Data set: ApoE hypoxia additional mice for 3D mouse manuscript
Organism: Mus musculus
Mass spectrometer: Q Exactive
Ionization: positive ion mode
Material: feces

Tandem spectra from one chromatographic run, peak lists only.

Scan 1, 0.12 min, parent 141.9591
79.018 (rel. 999);
88.023 (rel. 411);
70.013 (rel. 185);
84.960 (rel. 135);
56.965 (rel. 77);
113.964 (rel. 45);
120.024 (rel. 44);
72.937 (rel. 41)

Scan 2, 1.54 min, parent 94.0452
71.029 (rel. 999);
80.035 (rel. 207);
72.028 (rel. 143);
67.055 (rel. 44);
62.024 (rel. 40)

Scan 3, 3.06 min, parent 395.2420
395.240 (rel. 999);
81.070 (rel. 339);
114.067 (rel. 310);
86.097 (rel. 288);
119.086 (rel. 267);
93.070 (rel. 261);
70.066 (rel. 256);
72.081 (rel. 255);
84.081 (rel. 248);
95.086 (rel. 242)

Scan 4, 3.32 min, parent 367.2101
367.210 (rel. 999);
163.112 (rel. 128);
93.070 (rel. 101);
133.102 (rel. 89);
267.175 (rel. 86);
81.070 (rel. 83);
332.222 (rel. 80);
107.086 (rel. 79);
145.102 (rel. 79);
121.101 (rel. 76)

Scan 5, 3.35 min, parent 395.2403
395.241 (rel. 999);
379.246 (rel. 106);
72.081 (rel. 94);
377.230 (rel. 94);
84.081 (rel. 88);
81.070 (rel. 85);
335.256 (rel. 79);
60.081 (rel. 78);
107.086 (rel. 76);
95.086 (rel. 73)

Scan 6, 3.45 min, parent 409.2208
409.220 (rel. 999);
95.086 (rel. 249);
391.209 (rel. 237);
277.217 (rel. 230);
81.070 (rel. 228);
67.055 (rel. 222);
112.087 (rel. 209);
93.070 (rel. 202);
107.086 (rel. 186);
86.097 (rel. 180)

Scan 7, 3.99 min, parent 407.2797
353.248 (rel. 999);
355.264 (rel. 994);
137.046 (rel. 915);
114.067 (rel. 871);
81.070 (rel. 794);
277.107 (rel. 775);
159.117 (rel. 732);
93.070 (rel. 676);
292.131 (rel. 643);
107.086 (rel. 590)

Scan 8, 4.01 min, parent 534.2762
465.253 (rel. 999);
447.242 (rel. 431);
466.256 (rel. 305);
488.269 (rel. 158);
429.232 (rel. 143);
511.260 (rel. 127);
109.065 (rel. 119);
448.245 (rel. 113);
493.248 (rel. 109);
483.263 (rel. 85)

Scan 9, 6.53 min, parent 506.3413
363.172 (rel. 999);
307.110 (rel. 687);
251.047 (rel. 521);
419.235 (rel. 460);
364.176 (rel. 273);
475.297 (rel. 155);
57.070 (rel. 147);
420.238 (rel. 145);
308.113 (rel. 114);
476.303 (rel. 49)

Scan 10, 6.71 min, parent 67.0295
67.029 (rel. 999);
53.003 (rel. 12)

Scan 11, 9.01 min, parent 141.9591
79.018 (rel. 999);
88.023 (rel. 387);
70.013 (rel. 175);
84.960 (rel. 95);
56.965 (rel. 89);
120.024 (rel. 46)
